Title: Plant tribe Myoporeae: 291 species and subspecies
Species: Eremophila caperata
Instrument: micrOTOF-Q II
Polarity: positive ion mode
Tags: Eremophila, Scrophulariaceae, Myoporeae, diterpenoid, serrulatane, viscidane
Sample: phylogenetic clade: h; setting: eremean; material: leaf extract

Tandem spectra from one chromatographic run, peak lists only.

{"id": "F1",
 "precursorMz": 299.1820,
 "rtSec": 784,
 "ions": [[69.069, 17], [109.097, 7], [157.092, 7], [171.090, 11], [183.082, 6], [197.095, 25], [207.121, 7], [208.115, 7], [211.108, 20], [212.115, 7], [224.122, 11], [225.123, 54], [226.132, 7], [227.145, 8], [238.136, 21], [239.140, 62], [240.149, 7], [252.145, 7], [253.163, 6], [266.168, 7], [281.188, 100], [282.186, 24]]}

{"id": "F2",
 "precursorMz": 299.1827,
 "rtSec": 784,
 "ions": [[133.100, 4], [142.999, 4], [197.093, 16], [198.095, 9], [208.090, 4], [211.115, 10], [213.119, 5], [224.120, 5], [225.124, 20], [226.124, 11], [238.136, 9], [239.141, 53], [240.147, 8], [252.169, 4], [253.162, 7], [256.142, 8], [279.188, 6], [281.186, 100], [282.184, 19]]}

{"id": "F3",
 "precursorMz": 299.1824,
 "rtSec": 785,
 "ions": [[69.066, 10], [143.090, 7], [159.083, 11], [183.079, 13], [196.087, 6], [197.090, 22], [201.099, 6], [203.080, 6], [211.107, 17], [212.118, 6], [225.125, 18], [226.143, 7], [238.136, 17], [239.144, 57], [240.149, 7], [251.149, 6], [252.145, 6], [253.145, 10], [257.153, 8], [266.165, 8], [281.184, 100], [282.194, 9]]}

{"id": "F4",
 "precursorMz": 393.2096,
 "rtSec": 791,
 "ions": [[83.045, 6], [95.048, 7], [101.062, 5], [109.100, 12], [129.070, 4], [133.096, 7], [134.104, 4], [147.116, 4], [172.089, 4], [175.151, 10], [191.143, 16], [192.140, 4], [201.124, 10], [207.096, 4], [209.149, 6], [219.133, 8], [297.175, 16], [376.257, 100], [377.259, 29], [378.256, 6]]}

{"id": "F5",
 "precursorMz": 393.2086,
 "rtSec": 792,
 "ions": [[83.049, 7], [95.050, 21], [109.098, 4], [113.090, 5], [119.085, 9], [133.097, 15], [173.132, 5], [175.149, 11], [191.140, 26], [193.153, 4], [201.126, 11], [202.127, 6], [219.136, 13], [255.157, 6], [288.135, 4], [297.171, 10], [302.186, 4], [315.192, 9], [315.234, 5], [376.254, 100], [377.262, 19], [378.262, 5]]}

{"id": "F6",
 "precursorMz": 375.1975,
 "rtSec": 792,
 "ions": [[67.054, 16], [83.048, 65], [95.049, 100], [119.087, 13], [133.102, 14], [173.093, 12], [173.133, 16], [177.128, 11], [187.107, 11], [191.142, 26], [192.148, 12], [201.126, 60], [202.130, 13], [227.102, 11], [229.123, 12], [231.138, 14], [241.189, 12], [269.192, 12], [297.181, 25], [302.186, 17], [315.191, 40], [316.198, 12]]}

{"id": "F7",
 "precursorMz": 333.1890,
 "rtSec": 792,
 "ions": [[69.068, 5], [83.045, 5], [95.044, 5], [107.083, 9], [145.061, 7], [145.092, 5], [159.081, 10], [173.126, 6], [177.131, 4], [185.128, 5], [187.087, 5], [189.089, 8], [203.068, 10], [203.147, 5], [219.136, 7], [227.108, 6], [229.121, 100], [230.123, 17], [231.136, 6], [287.193, 6], [297.187, 6], [315.199, 6]]}

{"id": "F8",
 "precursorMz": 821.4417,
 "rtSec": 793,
 "ions": [[95.048, 10], [113.096, 21], [175.152, 13], [201.124, 12], [203.134, 9], [219.134, 8], [237.151, 8], [255.168, 10], [297.171, 51], [297.257, 10], [298.172, 16], [309.174, 18], [315.197, 29], [316.204, 7], [333.203, 21], [334.209, 10], [357.205, 29], [375.213, 100], [376.215, 26], [393.229, 61], [394.231, 15], [411.233, 10]]}

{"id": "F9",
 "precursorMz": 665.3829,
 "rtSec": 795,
 "ions": [[125.130, 6], [145.066, 6], [159.080, 5], [177.053, 12], [189.052, 62], [190.057, 9], [191.071, 30], [203.068, 54], [204.072, 7], [205.084, 14], [217.081, 6], [231.101, 9], [245.117, 11], [246.117, 3], [259.130, 24], [260.138, 6], [271.203, 4], [297.181, 6], [315.194, 100], [316.193, 25], [333.204, 34], [334.205, 11]]}

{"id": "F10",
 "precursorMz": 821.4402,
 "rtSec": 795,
 "ions": [[113.096, 20], [201.127, 9], [205.158, 9], [233.148, 9], [237.150, 12], [255.151, 8], [263.161, 8], [297.176, 55], [298.171, 10], [309.167, 31], [310.175, 7], [315.188, 31], [316.193, 7], [333.207, 32], [357.201, 16], [375.215, 100], [376.219, 25], [376.305, 7], [393.225, 63], [394.225, 18], [411.233, 15], [412.233, 6]]}

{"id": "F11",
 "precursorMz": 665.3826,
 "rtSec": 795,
 "ions": [[145.063, 6], [159.080, 4], [177.055, 10], [189.053, 59], [190.057, 6], [191.069, 26], [203.070, 54], [204.073, 6], [205.085, 11], [217.084, 8], [231.100, 7], [245.116, 13], [259.130, 25], [260.133, 5], [271.204, 5], [297.183, 7], [315.193, 100], [316.195, 19], [317.199, 3], [333.205, 27], [334.207, 7]]}

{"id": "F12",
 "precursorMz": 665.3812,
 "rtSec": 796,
 "ions": [[145.064, 5], [159.079, 3], [177.053, 11], [189.053, 57], [190.055, 6], [191.068, 28], [192.073, 4], [203.069, 51], [204.071, 7], [205.084, 11], [217.084, 7], [219.100, 4], [231.099, 9], [245.116, 11], [259.132, 24], [260.133, 5], [271.204, 4], [297.183, 6], [315.193, 100], [316.196, 18], [333.203, 25], [334.206, 7]]}

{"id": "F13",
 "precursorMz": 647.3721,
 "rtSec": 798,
 "ions": [[69.067, 7], [111.121, 7], [175.076, 8], [177.054, 9], [189.052, 7], [191.068, 100], [192.074, 13], [203.066, 7], [205.084, 32], [228.203, 5], [231.102, 13], [245.117, 6], [255.170, 7], [260.134, 6], [273.144, 6], [281.218, 6], [296.154, 6], [297.185, 23], [315.196, 34], [316.194, 14], [611.371, 10], [629.409, 7]]}

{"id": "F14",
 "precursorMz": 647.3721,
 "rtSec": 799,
 "ions": [[111.118, 9], [189.062, 5], [191.069, 100], [191.139, 7], [192.072, 13], [203.066, 8], [203.104, 7], [205.088, 19], [219.107, 7], [231.098, 13], [245.116, 18], [255.160, 5], [259.131, 13], [283.157, 5], [297.178, 18], [298.188, 10], [315.190, 39], [316.189, 10], [574.610, 5], [593.366, 7], [611.371, 10], [629.368, 7]]}

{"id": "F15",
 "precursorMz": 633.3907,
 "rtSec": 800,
 "ions": [[109.099, 6], [159.076, 21], [160.077, 5], [171.076, 5], [177.159, 7], [199.107, 5], [215.141, 11], [227.141, 29], [228.141, 6], [283.204, 100], [284.204, 17], [473.265, 13], [485.260, 5], [491.277, 9], [559.328, 21], [560.345, 8], [561.334, 7], [597.394, 16], [598.404, 9], [615.402, 86], [616.407, 40], [617.396, 6]]}

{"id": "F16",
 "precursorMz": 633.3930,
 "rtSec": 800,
 "ions": [[159.080, 17], [171.077, 7], [173.098, 6], [185.095, 4], [199.110, 5], [213.126, 6], [227.140, 19], [228.147, 5], [283.204, 100], [284.211, 18], [301.217, 5], [455.254, 6], [473.270, 15], [487.286, 6], [491.273, 6], [559.341, 14], [560.335, 5], [597.391, 19], [598.391, 7], [615.403, 86], [616.404, 50], [617.403, 11]]}

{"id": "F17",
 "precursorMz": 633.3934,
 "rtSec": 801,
 "ions": [[159.081, 13], [171.077, 5], [173.097, 6], [177.162, 4], [213.132, 8], [215.142, 8], [227.141, 23], [245.154, 7], [281.189, 4], [283.203, 92], [284.207, 20], [301.222, 4], [455.258, 7], [473.266, 17], [491.271, 7], [559.339, 18], [560.334, 12], [597.388, 25], [598.394, 9], [615.398, 100], [616.404, 43], [617.407, 8]]}

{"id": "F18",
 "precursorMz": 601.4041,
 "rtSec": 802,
 "ions": [[161.097, 8], [171.093, 6], [173.098, 8], [211.109, 6], [213.133, 8], [215.145, 6], [227.139, 10], [229.159, 8], [245.154, 8], [269.188, 15], [281.184, 15], [283.200, 17], [297.220, 17], [299.206, 13], [523.340, 7], [565.399, 32], [566.403, 24], [566.472, 6], [583.410, 100], [584.423, 29], [585.410, 7], [601.410, 27]]}

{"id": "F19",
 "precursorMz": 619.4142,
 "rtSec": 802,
 "ions": [[123.116, 14], [161.094, 11], [173.092, 21], [175.113, 16], [201.124, 13], [213.129, 10], [215.141, 15], [227.142, 48], [228.142, 11], [229.153, 16], [245.152, 32], [269.190, 11], [283.204, 74], [284.205, 15], [297.226, 19], [301.215, 20], [565.404, 56], [566.400, 24], [583.412, 100], [584.412, 51], [601.419, 29], [602.421, 13]]}

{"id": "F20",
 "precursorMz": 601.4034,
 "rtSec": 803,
 "ions": [[161.093, 15], [173.093, 10], [175.110, 11], [211.115, 6], [213.130, 9], [215.138, 8], [225.123, 6], [227.141, 8], [229.158, 8], [241.158, 11], [245.157, 6], [279.164, 6], [281.188, 11], [283.205, 12], [297.217, 22], [299.196, 19], [459.306, 11], [565.403, 43], [566.408, 24], [583.412, 100], [584.413, 36], [585.417, 8]]}

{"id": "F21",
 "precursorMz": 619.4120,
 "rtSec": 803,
 "ions": [[161.090, 14], [173.094, 19], [213.123, 25], [215.143, 19], [225.130, 13], [227.145, 29], [229.159, 15], [241.154, 17], [245.150, 26], [281.184, 18], [283.203, 99], [284.206, 23], [284.246, 12], [285.218, 14], [297.215, 19], [301.212, 22], [565.396, 74], [566.406, 37], [583.407, 100], [584.426, 55], [601.416, 46], [602.429, 20]]}

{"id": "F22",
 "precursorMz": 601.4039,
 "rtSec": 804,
 "ions": [[173.092, 8], [175.112, 13], [187.116, 9], [199.103, 8], [201.131, 8], [213.124, 15], [215.155, 9], [227.145, 12], [229.158, 11], [230.153, 8], [241.152, 16], [267.167, 9], [297.236, 13], [299.192, 14], [315.245, 9], [441.269, 10], [509.332, 8], [565.405, 66], [566.411, 17], [583.415, 100], [584.412, 51], [585.411, 10]]}

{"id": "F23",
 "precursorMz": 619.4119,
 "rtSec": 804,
 "ions": [[161.092, 14], [171.076, 13], [173.095, 15], [175.105, 15], [213.126, 19], [215.141, 20], [227.142, 34], [229.160, 11], [241.159, 13], [245.153, 28], [269.208, 13], [281.190, 14], [283.204, 86], [284.206, 19], [297.219, 17], [301.213, 21], [565.400, 49], [566.410, 25], [583.408, 100], [584.403, 38], [601.416, 22], [602.424, 12]]}

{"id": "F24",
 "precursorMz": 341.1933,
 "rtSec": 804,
 "ions": [[79.050, 9], [143.106, 4], [195.072, 4], [197.095, 5], [211.114, 8], [212.151, 5], [225.119, 9], [238.135, 11], [238.187, 6], [239.144, 17], [240.143, 9], [244.986, 5], [267.169, 4], [281.189, 100], [282.187, 37], [299.201, 12], [327.180, 6]]}

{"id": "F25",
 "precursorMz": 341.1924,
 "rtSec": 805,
 "ions": [[225.160, 9], [238.133, 12], [239.157, 13], [281.189, 100], [281.304, 5], [282.192, 38], [299.208, 12], [300.193, 5]]}

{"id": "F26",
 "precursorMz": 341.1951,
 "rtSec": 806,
 "ions": [[107.084, 5], [109.103, 5], [157.081, 5], [201.128, 5], [223.105, 6], [225.121, 7], [238.132, 9], [239.140, 11], [281.187, 100], [282.193, 22]]}

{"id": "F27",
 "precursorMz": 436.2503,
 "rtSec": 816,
 "ions": [[171.078, 8], [185.101, 5], [187.108, 6], [191.151, 7], [199.109, 11], [211.112, 7], [213.126, 16], [214.124, 5], [225.122, 11], [226.142, 6], [229.161, 5], [239.139, 9], [253.157, 9], [281.182, 100], [282.189, 14], [299.196, 12], [323.080, 6]]}

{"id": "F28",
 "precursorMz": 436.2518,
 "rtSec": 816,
 "ions": [[145.056, 9], [171.080, 7], [173.098, 10], [175.076, 7], [175.113, 8], [176.109, 6], [199.100, 7], [211.108, 11], [213.127, 19], [225.127, 26], [239.139, 20], [243.137, 16], [251.174, 6], [253.156, 11], [281.187, 100], [282.189, 30], [282.271, 6], [283.175, 6], [299.196, 13], [299.260, 7], [300.200, 9], [341.212, 7]]}

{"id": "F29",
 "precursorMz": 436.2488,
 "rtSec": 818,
 "ions": [[69.067, 8], [159.071, 9], [161.097, 5], [163.105, 6], [165.084, 6], [173.101, 6], [175.103, 7], [176.107, 6], [199.118, 10], [211.112, 9], [213.125, 15], [213.185, 7], [225.121, 19], [226.133, 7], [239.143, 12], [243.140, 11], [244.137, 8], [279.170, 7], [281.186, 100], [282.191, 28], [299.207, 15], [341.220, 7]]}

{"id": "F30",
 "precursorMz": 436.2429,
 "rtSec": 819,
 "ions": [[173.095, 7], [191.108, 7], [211.106, 13], [211.188, 5], [213.121, 14], [215.111, 8], [225.136, 20], [226.130, 8], [239.140, 13], [243.138, 9], [243.174, 8], [281.186, 100], [282.191, 25], [299.199, 12], [308.019, 7], [341.199, 5], [351.074, 6], [360.244, 5]]}

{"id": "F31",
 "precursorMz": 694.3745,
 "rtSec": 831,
 "ions": [[91.046, 6], [103.034, 6], [109.102, 8], [123.112, 7], [127.035, 7], [135.116, 7], [145.047, 9], [149.130, 7], [163.058, 38], [164.050, 5], [205.150, 6], [243.211, 12], [261.220, 49], [262.220, 15], [313.173, 8], [331.181, 8], [331.243, 6], [335.249, 16], [349.204, 7], [353.269, 100], [354.275, 19], [355.280, 6]]}

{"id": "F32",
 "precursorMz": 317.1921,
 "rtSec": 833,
 "ions": [[69.068, 6], [71.085, 6], [128.058, 14], [129.071, 9], [131.083, 6], [143.084, 100], [144.090, 11], [145.101, 6], [157.099, 25], [159.102, 7], [161.093, 9], [171.119, 6], [173.059, 7], [174.066, 8], [175.073, 11], [187.072, 56], [188.072, 10], [189.090, 14], [190.093, 6], [201.088, 12], [217.131, 6], [299.208, 7]]}

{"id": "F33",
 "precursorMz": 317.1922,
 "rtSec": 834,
 "ions": [[69.070, 6], [71.084, 13], [83.086, 7], [91.053, 6], [128.060, 17], [131.087, 7], [143.084, 100], [144.084, 7], [145.096, 13], [157.097, 12], [158.098, 5], [160.914, 5], [169.067, 6], [173.060, 6], [175.075, 9], [187.072, 53], [189.083, 15], [201.088, 11], [215.107, 7], [217.076, 5], [243.132, 6], [300.091, 5]]}

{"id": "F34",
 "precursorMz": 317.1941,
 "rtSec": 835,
 "ions": [[69.069, 9], [71.082, 9], [128.062, 20], [129.070, 7], [131.084, 17], [142.074, 8], [143.085, 100], [144.086, 13], [155.062, 7], [157.101, 17], [161.098, 10], [169.065, 11], [173.062, 7], [173.093, 6], [175.076, 14], [187.074, 45], [188.078, 9], [189.088, 12], [201.090, 17], [203.106, 8], [229.124, 14], [243.132, 9]]}

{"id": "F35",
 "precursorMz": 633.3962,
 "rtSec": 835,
 "ions": [[72.076, 5], [143.082, 9], [175.075, 8], [187.075, 100], [188.078, 19], [189.089, 20], [201.088, 14], [203.100, 6], [205.107, 8], [229.118, 5], [243.128, 10], [257.177, 6], [258.148, 7], [281.190, 16], [299.199, 43], [300.196, 9], [317.213, 11]]}

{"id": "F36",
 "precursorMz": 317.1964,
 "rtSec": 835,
 "ions": [[69.069, 13], [71.084, 9], [128.061, 11], [129.066, 12], [131.082, 7], [143.084, 100], [144.086, 14], [157.098, 17], [161.053, 6], [161.090, 6], [169.065, 9], [173.057, 10], [175.074, 12], [187.073, 56], [188.074, 11], [188.106, 5], [189.084, 10], [201.093, 10], [215.100, 9], [215.142, 10], [225.136, 5], [229.121, 6]]}

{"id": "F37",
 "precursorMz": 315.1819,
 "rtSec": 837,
 "ions": [[69.068, 18], [128.060, 11], [129.067, 9], [143.086, 100], [157.101, 12], [159.082, 12], [161.092, 13], [163.076, 10], [173.059, 9], [173.094, 21], [173.125, 11], [175.079, 13], [183.071, 11], [186.103, 9], [187.073, 30], [187.105, 13], [201.127, 11], [213.120, 10], [215.148, 22], [229.168, 13], [271.204, 12], [299.199, 9]]}

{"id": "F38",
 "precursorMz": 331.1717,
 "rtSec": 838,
 "ions": [[109.103, 7], [113.093, 10], [145.067, 11], [161.096, 7], [185.099, 7], [187.080, 5], [189.087, 7], [199.114, 10], [201.129, 11], [215.142, 25], [217.122, 11], [227.104, 7], [229.160, 7], [231.100, 10], [233.113, 7], [245.116, 100], [246.118, 16], [271.133, 6], [271.206, 27], [303.185, 6], [313.179, 8], [315.192, 23]]}

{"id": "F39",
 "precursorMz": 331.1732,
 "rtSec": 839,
 "ions": [[81.066, 4], [109.099, 11], [145.062, 5], [159.080, 8], [171.077, 5], [175.073, 5], [189.087, 6], [199.109, 4], [201.125, 6], [205.087, 5], [215.140, 10], [217.120, 11], [227.111, 8], [231.103, 5], [233.120, 6], [243.096, 5], [243.129, 4], [245.115, 100], [246.119, 12], [257.110, 4], [271.207, 7], [315.194, 7]]}

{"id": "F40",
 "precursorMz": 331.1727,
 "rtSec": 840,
 "ions": [[109.100, 23], [113.094, 7], [159.077, 8], [161.094, 6], [171.075, 7], [187.073, 7], [187.112, 6], [189.094, 8], [199.109, 6], [201.121, 6], [215.101, 6], [215.143, 11], [217.123, 13], [227.114, 6], [233.111, 8], [243.099, 11], [245.116, 100], [246.119, 18], [257.111, 8], [271.205, 9], [313.178, 7], [315.193, 9]]}

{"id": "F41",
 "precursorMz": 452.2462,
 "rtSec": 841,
 "ions": [[173.093, 6], [197.096, 7], [225.137, 11], [227.154, 9], [239.139, 28], [240.144, 12], [255.168, 7], [255.215, 8], [263.155, 4], [269.177, 6], [281.188, 100], [281.299, 6], [282.192, 18], [283.191, 7], [297.185, 5], [298.194, 9], [299.197, 7], [299.253, 6], [315.204, 7], [341.209, 21], [341.273, 8], [342.224, 6]]}

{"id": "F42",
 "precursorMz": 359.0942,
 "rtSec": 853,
 "ions": [[155.098, 32], [159.082, 36], [184.084, 33], [197.082, 37], [197.143, 35], [226.114, 32], [239.146, 38], [271.722, 32], [298.080, 100], [313.063, 80], [314.067, 63], [329.066, 74], [330.063, 37], [343.071, 81]]}

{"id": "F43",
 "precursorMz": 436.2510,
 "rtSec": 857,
 "ions": [[95.086, 11], [107.085, 11], [159.077, 10], [161.094, 22], [171.070, 10], [171.104, 12], [173.094, 33], [175.107, 17], [185.095, 18], [187.106, 8], [198.096, 8], [199.114, 11], [211.110, 23], [212.109, 10], [213.123, 17], [225.126, 100], [226.134, 21], [239.138, 13], [281.186, 100], [282.194, 16], [285.138, 10], [341.202, 13]]}

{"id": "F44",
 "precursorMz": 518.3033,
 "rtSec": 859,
 "ions": [[85.070, 5], [104.106, 44], [151.107, 5], [184.072, 100], [185.077, 7], [258.113, 4], [335.254, 4], [393.298, 5]]}

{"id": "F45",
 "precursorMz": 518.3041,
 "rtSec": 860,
 "ions": [[86.093, 4], [104.106, 65], [184.074, 100], [184.129, 5], [185.075, 14], [187.072, 4], [270.183, 5], [281.161, 4], [353.208, 5], [500.315, 11]]}

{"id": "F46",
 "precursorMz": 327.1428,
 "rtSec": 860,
 "ions": [[67.054, 11], [69.068, 28], [83.011, 55], [95.087, 12], [199.075, 15], [211.070, 11], [217.087, 18], [225.084, 15], [227.070, 18], [231.065, 100], [232.067, 29], [241.087, 26], [243.068, 21], [244.070, 11], [245.084, 21], [253.084, 27], [257.081, 15], [259.093, 15], [267.130, 19], [271.098, 29], [281.154, 14], [309.147, 29]]}

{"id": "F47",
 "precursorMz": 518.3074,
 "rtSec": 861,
 "ions": [[86.096, 13], [104.105, 82], [184.073, 100], [184.153, 7], [185.071, 12], [240.083, 5], [258.156, 5], [457.357, 4], [500.316, 8]]}

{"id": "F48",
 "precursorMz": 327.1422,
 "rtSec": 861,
 "ions": [[69.068, 31], [83.012, 46], [95.084, 11], [109.098, 12], [203.065, 8], [217.089, 14], [227.068, 27], [229.090, 8], [231.066, 100], [232.066, 8], [241.084, 18], [243.061, 11], [243.097, 11], [244.071, 9], [245.082, 22], [253.086, 13], [257.076, 27], [259.097, 12], [267.131, 12], [271.095, 24], [281.150, 14], [309.149, 19]]}

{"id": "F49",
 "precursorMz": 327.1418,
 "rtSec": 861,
 "ions": [[69.068, 30], [83.011, 37], [95.089, 6], [203.066, 9], [217.082, 8], [225.090, 6], [227.069, 30], [228.067, 6], [231.064, 100], [232.069, 15], [241.084, 21], [243.064, 13], [243.097, 9], [244.075, 7], [245.079, 26], [253.084, 14], [257.078, 27], [259.098, 7], [267.134, 16], [271.093, 24], [281.152, 13], [309.151, 13]]}

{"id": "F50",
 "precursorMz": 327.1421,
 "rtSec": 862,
 "ions": [[69.069, 28], [83.012, 45], [95.084, 10], [109.102, 7], [187.072, 9], [225.090, 10], [227.069, 24], [229.080, 8], [231.064, 100], [232.068, 17], [241.083, 21], [243.066, 11], [243.099, 8], [244.068, 11], [245.080, 33], [253.086, 18], [257.078, 31], [259.092, 9], [267.138, 19], [271.093, 31], [281.148, 9], [309.146, 25]]}

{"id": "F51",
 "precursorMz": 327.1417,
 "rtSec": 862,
 "ions": [[69.069, 23], [83.011, 48], [95.084, 8], [203.071, 8], [217.083, 7], [225.090, 7], [227.068, 20], [231.064, 100], [232.065, 12], [233.074, 7], [241.084, 16], [243.063, 12], [243.100, 6], [244.072, 10], [245.077, 33], [253.085, 15], [257.079, 20], [259.093, 12], [267.131, 16], [271.095, 22], [281.149, 7], [309.149, 20]]}

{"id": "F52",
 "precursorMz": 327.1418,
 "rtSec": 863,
 "ions": [[69.068, 21], [83.013, 35], [83.083, 8], [95.084, 10], [109.100, 8], [203.067, 8], [225.091, 9], [227.067, 28], [231.064, 100], [232.064, 18], [241.084, 20], [243.064, 14], [243.092, 10], [244.071, 9], [245.078, 31], [253.084, 11], [257.081, 24], [259.095, 10], [267.132, 14], [271.094, 24], [281.152, 8], [309.148, 19]]}

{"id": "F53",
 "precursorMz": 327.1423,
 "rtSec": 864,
 "ions": [[69.069, 28], [83.013, 41], [95.084, 12], [109.100, 7], [217.084, 8], [225.086, 8], [227.068, 27], [228.074, 7], [229.089, 7], [231.064, 100], [232.069, 15], [241.084, 18], [243.095, 11], [244.075, 9], [245.078, 31], [253.087, 14], [257.078, 25], [259.093, 12], [267.138, 16], [271.095, 30], [281.151, 15], [309.149, 19]]}

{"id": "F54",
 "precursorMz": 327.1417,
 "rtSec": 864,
 "ions": [[69.069, 22], [83.012, 41], [83.085, 6], [95.085, 10], [217.085, 7], [225.091, 7], [227.071, 24], [229.087, 8], [231.064, 100], [232.068, 15], [241.085, 17], [243.092, 10], [244.069, 7], [245.078, 34], [253.084, 14], [257.077, 22], [258.080, 6], [259.094, 12], [267.134, 11], [271.094, 26], [281.151, 10], [309.146, 16]]}

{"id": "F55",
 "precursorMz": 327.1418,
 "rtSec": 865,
 "ions": [[69.068, 19], [83.011, 41], [83.084, 5], [95.085, 9], [217.084, 6], [227.069, 26], [229.085, 6], [231.063, 100], [232.069, 10], [241.084, 17], [243.063, 6], [243.104, 7], [244.075, 9], [245.080, 23], [253.084, 13], [257.080, 23], [258.084, 6], [259.095, 8], [267.136, 16], [271.093, 20], [281.154, 8], [309.147, 15]]}

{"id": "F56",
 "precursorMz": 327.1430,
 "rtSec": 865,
 "ions": [[69.069, 22], [83.012, 41], [83.084, 8], [95.085, 7], [203.070, 7], [225.085, 8], [227.068, 24], [228.073, 6], [231.063, 100], [232.067, 12], [241.084, 22], [243.063, 7], [243.094, 8], [244.075, 8], [245.080, 30], [253.083, 19], [257.076, 24], [259.097, 8], [267.134, 14], [271.091, 29], [281.151, 10], [309.150, 19]]}

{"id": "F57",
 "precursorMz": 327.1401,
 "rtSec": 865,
 "ions": [[69.068, 27], [83.011, 36], [95.085, 13], [217.079, 9], [225.091, 7], [227.068, 31], [228.073, 9], [229.086, 14], [231.062, 100], [232.066, 15], [241.085, 24], [243.067, 7], [244.068, 7], [245.076, 38], [253.086, 15], [257.077, 27], [258.083, 9], [259.091, 12], [267.134, 12], [271.093, 35], [281.152, 10], [309.147, 19]]}

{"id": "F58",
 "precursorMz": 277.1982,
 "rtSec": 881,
 "ions": [[67.053, 28], [69.068, 10], [77.038, 9], [79.053, 39], [81.065, 23], [82.071, 8], [91.053, 18], [93.068, 100], [94.071, 14], [95.047, 9], [95.086, 17], [105.065, 17], [107.085, 49], [109.102, 6], [119.085, 10], [121.099, 48], [131.084, 13], [133.101, 16], [135.115, 46], [136.118, 8], [149.129, 8], [185.131, 7]]}

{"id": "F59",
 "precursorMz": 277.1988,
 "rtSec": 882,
 "ions": [[67.053, 25], [69.073, 12], [77.037, 12], [79.052, 69], [80.057, 5], [81.069, 32], [83.086, 6], [91.054, 31], [93.069, 100], [94.073, 8], [95.044, 5], [95.083, 34], [97.100, 6], [105.070, 15], [107.085, 38], [108.093, 6], [109.104, 10], [119.081, 9], [121.104, 29], [122.102, 5], [135.115, 32], [149.131, 9]]}

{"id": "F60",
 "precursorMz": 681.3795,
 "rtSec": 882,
 "ions": [[191.072, 11], [205.080, 9], [229.123, 9], [241.115, 9], [257.118, 13], [275.127, 12], [297.182, 27], [298.190, 11], [313.180, 41], [314.186, 15], [315.188, 32], [331.186, 87], [331.293, 9], [332.193, 15], [349.197, 30], [349.257, 13], [350.206, 13], [645.360, 18], [646.375, 9], [663.386, 100], [664.382, 44], [665.392, 9]]}

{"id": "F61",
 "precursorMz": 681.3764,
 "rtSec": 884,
 "ions": [[191.069, 18], [203.068, 10], [229.118, 7], [231.099, 6], [255.163, 7], [257.118, 7], [295.168, 6], [297.182, 23], [313.176, 39], [314.182, 8], [315.198, 23], [316.200, 7], [331.189, 68], [332.196, 17], [349.193, 41], [350.207, 8], [627.392, 6], [645.363, 12], [646.383, 9], [663.383, 100], [664.383, 37], [665.408, 10]]}

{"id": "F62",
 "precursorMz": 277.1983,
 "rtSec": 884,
 "ions": [[67.053, 19], [69.069, 7], [71.047, 5], [77.037, 14], [79.053, 56], [81.070, 19], [83.084, 5], [91.053, 25], [93.068, 100], [94.071, 8], [95.086, 19], [97.100, 4], [105.068, 10], [107.084, 40], [109.100, 9], [119.084, 11], [121.100, 38], [133.102, 11], [135.115, 41], [136.119, 5], [147.115, 5], [149.131, 9]]}

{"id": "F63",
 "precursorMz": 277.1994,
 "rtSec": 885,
 "ions": [[67.053, 13], [69.069, 9], [77.037, 11], [79.053, 60], [81.068, 24], [83.085, 5], [91.054, 29], [93.069, 100], [94.071, 8], [95.085, 19], [97.059, 4], [97.098, 4], [105.068, 10], [107.084, 49], [108.090, 5], [109.101, 7], [119.085, 7], [121.101, 31], [133.099, 10], [135.116, 32], [149.129, 7], [149.159, 4]]}
